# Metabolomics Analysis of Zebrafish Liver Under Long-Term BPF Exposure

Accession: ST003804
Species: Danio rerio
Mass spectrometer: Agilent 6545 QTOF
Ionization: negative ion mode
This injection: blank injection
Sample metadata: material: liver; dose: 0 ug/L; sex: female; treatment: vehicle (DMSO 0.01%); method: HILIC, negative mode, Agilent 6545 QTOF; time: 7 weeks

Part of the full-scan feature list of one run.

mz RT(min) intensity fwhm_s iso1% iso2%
672.3 2.05 2.1e3 10 37 19
560.9 2.05 5.5e2 120 - -
127.0 2.13 5.8e2 10 - -
234.1 2.15 7.6e3 12 9 4
145.0 2.15 4.3e3 10 - -
408.0 2.15 1.5e3 12 26 17
177.0 2.15 8.8e2 11 - -
157.1 2.16 5.1e2 17 - -
231.6 2.20 1.1e3 13 - -
297.2 2.21 4.9e2 45 - -
111.0 2.23 1.9e3 9 - -
111.0 2.23 1.2e3 9 - -
87.0 2.23 8.2e2 6 - -
89.0 2.23 4.8e2 48 - -
157.1 2.23 4.5e2 5 - -
311.2 2.26 1.0e3 31 - -
208.9 2.28 6.8e2 46 - -
87.0 2.28 5.8e2 40 - -
83.0 2.30 8.8e2 24 - -
325.2 2.30 7.1e2 48 - -
173.0 2.31 3.2e3 47 - -
154.9 2.31 6.2e2 48 - -
267.0 2.31 4.9e2 9 - -
85.0 2.31 4.9e2 12 - -
210.0 2.35 3.0e3 10 - -
115.1 2.36 6.4e2 17 - -
157.1 2.36 5.1e2 11 - -
185.0 2.38 1.2e3 11 - -
539.3 2.38 5.2e2 13 - -
224.5 2.40 8.6e2 14 - -
103.0 2.41 3.6e3 12 - -
336.9 2.45 1.7e3 46 - -
87.0 2.46 1.2e3 12 - -
143.1 2.48 4.8e2 19 - -
232.9 2.53 5.9e2 48 - -
258.9 2.53 5.3e2 120 - -
537.2 2.53 4.7e2 13 - -
195.0 2.61 1.2e3 10 - -
126.9 2.63 5.1e2 8 - -
258.0 2.63 4.7e2 13 - -
189.0 2.64 5.8e2 11 - -
236.0 2.69 1.7e3 11 - -
256.2 2.73 5.7e2 46 - -
143.1 2.74 5.1e2 16 - -
101.0 2.78 5.9e2 15 - -
134.0 2.84 3.2e3 12 - -
115.1 2.84 6.9e2 29 - -
448.0 2.84 5.0e2 12 - -
266.1 2.86 4.9e2 11 - -
357.1 2.88 2.1e3 14 17 -
188.1 2.88 4.6e2 12 - -
531.3 2.93 5.6e2 20 - -
143.1 2.93 4.8e2 16 - -
136.0 2.93 4.7e2 84 - -
117.0 2.94 1.4e3 17 - -
91.0 2.94 1.1e3 10 - -
263.0 2.96 3.8e3 13 11 -
221.0 2.96 2.7e3 15 - -
395.0 2.96 6.3e2 15 - -
87.0 2.96 4.9e2 18 - -
157.1 3.01 5.3e2 31 - -
343.1 3.01 4.8e2 5 - -
143.1 3.01 4.7e2 16 - -
166.0 3.03 8.3e3 14 6 5
208.9 3.03 5.6e2 51 - -
340.0 3.04 5.4e2 13 - -
217.1 3.06 5.2e2 24 - -
196.0 3.08 2.1e3 4 - -
343.1 3.08 7.6e2 5 - -
311.2 3.09 7.1e2 47 - -
294.1 3.11 4.6e2 8 - -
157.1 3.11 4.6e2 6 - -
75.0 3.14 5.9e2 134 - -
111.0 3.16 1.3e3 12 - -
343.1 3.16 7.4e2 8 - -
212.0 3.18 6.5e2 15 - -
384.0 3.21 6.9e2 17 - -
157.1 3.21 5.7e2 29 - -
370.0 3.22 6.3e2 15 - -
210.0 3.24 1.3e4 16 8 -
198.0 3.24 5.2e2 15 - -
143.1 3.24 5.0e2 16 - -
196.0 3.26 1.3e4 15 - -
115.1 3.26 6.6e2 69 - -
166.1 3.31 2.7e3 131 - -
97.0 3.31 8.1e2 77 - -
103.0 3.32 9.2e2 17 - -
197.0 3.34 9.7e2 18 - -
305.0 3.36 9.4e2 13 - -
95.0 3.37 1.9e4 160 - -
194.9 3.42 1.3e3 75 - -
143.1 3.42 4.8e2 26 - -
89.0 3.46 1.1e4 17 4 -
218.1 3.46 7.3e3 16 12 -
400.1 3.46 6.8e2 15 - -
410.1 3.46 4.8e2 22 - -
392.1 3.47 1.8e3 17 21 -
392.1 3.47 4.6e2 14 - -
389.1 3.49 6.0e2 16 - -
193.1 3.52 5.3e2 9 - -
171.0 3.54 7.8e2 124 - -
127.0 3.54 6.5e2 21 - -
250.1 3.54 6.0e2 25 - -
89.0 3.56 5.4e2 97 - -
177.0 3.57 2.2e3 19 - -
73.0 3.57 8.3e2 18 - -
351.0 3.57 5.9e2 18 - -
145.0 3.61 1.7e3 19 - -
169.0 3.62 9.3e3 16 5 4
160.1 3.66 1.7e3 22 - -
85.0 3.69 4.9e2 10 - -
216.1 3.69 4.6e2 22 - -
369.1 3.72 1.1e3 20 - -
152.0 3.76 1.3e4 19 5 5
352.1 3.76 5.5e2 21 - -
189.0 3.77 4.9e2 38 - -
143.1 3.77 4.8e2 17 - -
227.0 3.79 2.2e3 24 - -
111.0 3.81 1.1e3 18 - -
113.0 3.81 1.0e3 23 - -
85.0 3.81 6.1e2 8 - -
191.0 3.82 2.2e3 26 - -
344.0 3.82 1.2e3 16 - -
229.0 3.82 9.2e2 19 - -
347.0 3.82 6.8e2 12 - -
383.0 3.82 4.5e2 9 - -
129.0 3.84 3.2e3 21 - -
99.0 3.85 2.0e3 20 - -
365.0 3.85 7.9e2 11 - -
71.0 3.87 4.6e2 45 - -
173.0 3.89 2.5e3 19 - -
338.0 3.89 8.0e2 10 - -
85.0 3.89 5.5e2 5 - -
164.1 3.90 3.4e3 13 - -
356.1 3.92 9.8e2 10 - -
190.0 3.92 5.7e2 25 - -
254.0 3.95 5.4e2 19 - -
149.0 3.97 1.7e3 24 - -
283.3 3.99 8.5e2 43 - -
169.1 4.04 1.3e3 18 - -
880.5 4.04 5.1e2 7 - -
178.1 4.05 2.7e4 9 5 -
116.1 4.05 1.0e4 10 - -
134.1 4.05 7.8e2 10 - -
162.1 4.07 2.4e3 10 - -
130.1 4.14 9.1e3 10 7 -
384.2 4.14 9.8e2 8 - -
135.0 4.15 5.5e3 10 - -
267.1 4.17 6.8e3 9 13 -
160.1 4.17 1.4e3 10 - -
264.1 4.17 7.7e2 12 - -
158.1 4.19 1.3e3 10 - -
202.1 4.19 1.0e3 9 - -
204.1 4.19 5.1e2 9 - -
144.1 4.20 6.2e2 9 - -
320.1 4.29 1.8e3 13 - -
446.1 4.30 5.1e2 9 - -
537.7 4.35 1.2e3 9 31 -
346.1 4.35 4.7e2 16 - -
524.7 4.37 5.8e2 8 - -
317.0 4.39 3.5e3 25 11 -
301.0 4.45 9.2e2 25 - -
376.9 4.47 1.3e3 23 22 -
315.0 4.49 8.3e2 19 - -
299.0 4.50 8.0e3 23 13 -
91.0 4.53 1.9e3 19 - -
125.0 4.58 1.6e5 25 2 2
128.0 4.58 6.0e3 6 - -
80.0 4.58 2.3e3 26 - -
315.0 4.60 5.6e3 5 - -
189.0 4.62 1.6e4 5 7 -
144.0 4.62 8.6e2 5 - -
146.0 4.63 2.2e3 7 - -
148.0 4.63 1.2e3 8 - -
138.0 4.63 7.3e2 6 - -
179.1 4.65 5.8e3 6 - -
203.1 4.65 1.8e3 7 - -
187.1 4.67 2.1e3 5 - -
129.0 4.67 1.2e3 9 - -
159.1 4.67 1.0e3 5 - -
184.1 4.67 5.7e2 8 - -
115.1 4.67 5.1e2 21 - -
194.9 4.68 1.1e3 8 - -
209.0 4.68 5.8e2 4 - -
215.1 4.68 5.4e2 4 - -
102.1 4.68 5.0e2 6 - -
202.1 4.70 1.4e3 9 - -
80.9 4.77 1.3e4 7 - -
78.9 4.77 1.1e4 7 - -
252.9 4.77 5.4e3 9 11 -
254.9 4.77 5.4e3 9 9 7
270.9 4.77 5.2e3 9 7 -
272.9 4.77 4.7e3 9 7 -
142.9 4.77 1.3e3 7 - -
140.9 4.78 1.4e3 7 - -
330.9 4.78 8.8e2 8 - -
304.7 4.78 5.1e2 7 - -
332.9 4.80 9.9e2 9 - -
146.1 4.83 5.9e2 7 - -
767.4 4.87 1.0e3 6 - -
